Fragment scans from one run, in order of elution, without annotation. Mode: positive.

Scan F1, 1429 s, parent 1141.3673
```
488.947/20.50
507.317/16.50
796.690/19.75
797.551/89.41
807.662/28.32
900.441/34.28
1026.791/41.39
1052.731/41.07
1054.147/100.00
1079.866/20.98
1081.778/47.13
1085.052/26.71
1114.239/16.01
1123.771/41.74
```

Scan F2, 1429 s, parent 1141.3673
```
311.267/18.93
488.523/50.31
652.592/32.57
797.482/100.00
820.897/67.63
987.199/88.24
1053.311/89.64
1066.923/52.74
1081.042/22.13
1083.812/37.39
1094.819/71.62
1102.885/28.97
1104.411/54.74
1123.885/25.01
```

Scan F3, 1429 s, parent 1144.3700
```
459.255/31.58
966.328/45.69
1028.769/81.74
1038.814/30.29
1047.059/58.46
1057.299/50.32
1086.828/100.00
1094.000/22.89
1094.814/23.83
1095.781/26.35
1112.742/59.32
1126.094/87.33
1126.799/49.68
1136.311/32.72
```

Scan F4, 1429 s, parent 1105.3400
```
198.142/34.58
237.079/100.00
238.080/56.49
239.076/70.73
326.204/37.89
344.132/33.19
453.953/31.87
494.330/35.43
569.303/33.91
578.633/33.08
639.796/36.50
772.707/33.24
823.989/32.05
1070.359/33.97
```

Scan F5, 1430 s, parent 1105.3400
```
1055.451/19.98
1056.238/100.00
```

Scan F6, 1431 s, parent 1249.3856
```
265.037/9.87
355.162/20.25
357.030/13.40
504.360/11.30
671.011/20.74
899.794/11.47
901.717/15.97
1073.904/12.61
1087.005/15.05
1161.976/100.00
1187.209/45.73
1190.058/19.19
1201.153/14.54
1232.692/20.47
```

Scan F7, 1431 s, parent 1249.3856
```
430.187/40.41
503.138/39.06
975.835/17.05
1138.072/19.32
1160.334/35.40
1161.107/100.00
1163.904/18.44
1186.186/45.29
1189.978/18.48
1191.249/31.57
1205.885/15.69
1210.824/23.44
1230.876/15.60
1232.224/28.64
```

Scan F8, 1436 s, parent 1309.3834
```
340.939/11.54
355.097/27.56
357.164/15.64
429.137/42.85
430.087/14.00
503.043/13.40
504.121/9.22
505.094/15.82
1245.191/8.72
1258.915/12.20
1259.874/11.09
1260.692/59.23
1261.371/100.00
1275.277/25.81
```

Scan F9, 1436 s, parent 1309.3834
```
281.195/5.28
325.114/5.25
341.113/7.57
355.024/31.88
356.130/7.97
371.215/5.07
429.178/18.58
430.183/13.50
503.192/15.05
504.143/7.68
578.178/6.74
1259.183/13.88
1260.158/100.00
1274.323/21.89
```

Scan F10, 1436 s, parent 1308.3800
```
281.090/11.90
341.099/18.08
355.078/34.84
429.150/39.40
445.159/10.08
503.145/36.65
799.192/6.08
1220.190/11.46
1241.687/12.02
1242.651/6.45
1257.982/16.55
1259.209/100.00
1272.639/10.74
1273.598/7.65
```

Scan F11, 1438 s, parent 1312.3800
```
341.165/13.12
355.151/19.87
356.110/12.16
357.122/21.51
358.374/14.34
429.212/18.84
431.043/24.17
504.527/11.25
505.217/17.57
506.202/11.75
951.228/13.04
1262.671/87.65
1263.426/100.00
1277.603/48.80
```

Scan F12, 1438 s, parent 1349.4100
```
1053.799/61.34
1162.006/55.36
1171.905/50.89
1186.978/63.15
1199.195/45.70
1199.882/100.00
1233.202/47.83
1247.623/47.34
1261.127/81.09
1303.907/71.52
1307.140/69.09
1314.258/63.20
1330.302/58.99
1331.861/94.07
```

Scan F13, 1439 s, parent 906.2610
```
149.045/41.28
221.085/70.56
225.044/34.01
239.096/19.36
267.000/14.39
281.052/53.96
285.011/25.07
299.063/32.18
341.019/87.26
355.071/100.00
359.030/56.69
400.986/19.76
415.038/20.04
429.090/33.06
```

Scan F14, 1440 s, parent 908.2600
```
149.045/67.29
221.085/100.00
225.043/48.44
281.052/64.01
285.010/33.06
299.062/37.23
341.018/91.65
342.019/42.07
343.017/46.24
355.071/97.27
356.071/48.51
357.069/56.49
359.029/56.59
361.027/30.00
```

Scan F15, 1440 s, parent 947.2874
```
691.785/35.80
850.870/29.81
864.791/57.72
887.055/35.40
888.627/31.26
901.228/40.71
902.189/60.19
905.701/34.34
911.748/76.62
912.641/28.99
920.870/36.87
929.032/100.00
929.896/56.31
931.165/30.43
```

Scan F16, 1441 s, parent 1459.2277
```
1235.023/8.20
1248.029/7.40
1249.053/18.01
1322.134/6.73
1322.988/23.23
1335.273/6.20
1336.871/100.00
1352.392/10.30
1353.084/22.09
1410.266/8.62
1411.161/25.68
1425.030/24.72
1427.029/11.84
1443.187/7.41
```

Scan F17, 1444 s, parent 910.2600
```
149.045/88.23
221.085/100.00
223.081/52.10
225.043/59.52
281.051/55.66
283.049/37.82
341.018/72.41
342.018/51.22
343.017/86.87
355.071/73.83
356.071/47.05
357.068/93.41
359.030/41.75
361.027/51.51
```

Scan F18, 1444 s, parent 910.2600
```
341.054/10.77
341.970/10.48
343.101/14.95
355.039/32.59
356.082/23.74
357.055/42.38
358.058/18.21
359.069/16.53
429.089/41.11
430.100/43.85
431.096/100.00
432.061/41.46
433.059/34.55
893.327/10.33
```

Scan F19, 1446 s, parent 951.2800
```
815.310/48.67
821.409/23.24
844.881/44.48
853.496/30.83
862.837/27.50
864.029/24.94
865.860/23.43
890.970/100.00
910.807/44.23
911.794/62.55
924.121/49.75
932.661/26.31
933.635/58.05
948.965/27.04
```

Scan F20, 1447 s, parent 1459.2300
```
1160.028/6.44
1234.048/8.98
1247.198/5.87
1248.084/22.08
1321.235/12.33
1322.038/44.09
1335.382/34.35
1336.089/100.00
1351.285/10.38
1352.041/31.18
1409.930/52.83
1424.191/13.71
1425.902/16.37
1442.142/6.77
```

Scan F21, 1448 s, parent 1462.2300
```
1237.050/8.94
1250.301/8.04
1251.103/20.51
1324.375/11.35
1325.082/36.13
1337.080/10.06
1338.163/34.77
1339.118/100.00
1354.443/10.74
1355.072/35.74
1412.284/15.08
1413.152/54.35
1427.288/12.48
1429.226/16.15
```

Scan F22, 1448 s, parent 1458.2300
```
1159.015/6.35
1173.097/4.02
1233.151/13.64
1247.087/20.92
1261.157/6.44
1321.069/48.12
1335.089/100.00
1350.491/9.86
1351.254/21.96
1408.580/12.82
1409.216/45.26
1423.233/8.65
1425.018/13.22
1441.311/9.12
```

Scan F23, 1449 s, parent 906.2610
```
149.045/43.14
221.085/70.90
225.043/32.89
239.095/18.07
267.000/13.78
281.052/56.45
285.010/24.38
299.062/31.71
341.018/85.64
355.071/100.00
359.029/55.03
400.985/19.24
415.037/18.74
429.090/28.17
```

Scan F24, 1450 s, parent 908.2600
```
149.045/60.79
221.085/100.00
225.043/40.94
281.051/56.54
285.010/29.30
299.062/38.99
341.019/73.29
342.018/32.98
343.017/41.63
355.070/87.84
356.072/38.13
357.068/44.90
359.029/45.61
361.027/20.68
```

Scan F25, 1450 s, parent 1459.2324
```
1236.089/15.58
1249.405/9.22
1250.136/18.16
1323.157/15.47
1324.039/55.47
1337.240/31.74
1338.139/100.00
1353.498/16.72
1354.163/24.35
1411.367/18.01
1412.111/53.66
1426.112/18.81
1428.217/17.76
1444.233/13.17
```

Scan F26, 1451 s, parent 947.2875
```
652.366/11.16
672.646/14.87
837.664/13.67
862.581/32.66
886.794/13.84
887.519/20.68
888.664/16.75
901.970/11.84
904.699/17.78
911.693/68.93
914.598/14.13
928.827/100.00
929.902/41.45
930.601/34.51
```

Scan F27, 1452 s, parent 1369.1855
```
1248.958/14.01
1337.075/100.00
1353.078/10.31
```

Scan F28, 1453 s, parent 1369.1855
```
1248.116/11.84
1336.083/100.00
1352.127/10.85
```

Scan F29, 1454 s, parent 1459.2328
```
1160.921/8.03
1235.018/17.43
1248.138/5.73
1249.026/22.53
1263.164/7.88
1322.297/12.46
1323.125/47.44
1336.916/100.00
1352.909/31.08
1409.869/5.15
1410.987/52.39
1425.067/18.18
1427.038/13.95
1443.255/10.31
```

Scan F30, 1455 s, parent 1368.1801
```
1247.091/16.87
1335.045/100.00
1351.214/11.21
```

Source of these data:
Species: Homo sapiens
Acquired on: LTQ Velos ETD
Material: cerebrospinal fluid
Method: lipidomics LC-MS/MS positive mode
Clinical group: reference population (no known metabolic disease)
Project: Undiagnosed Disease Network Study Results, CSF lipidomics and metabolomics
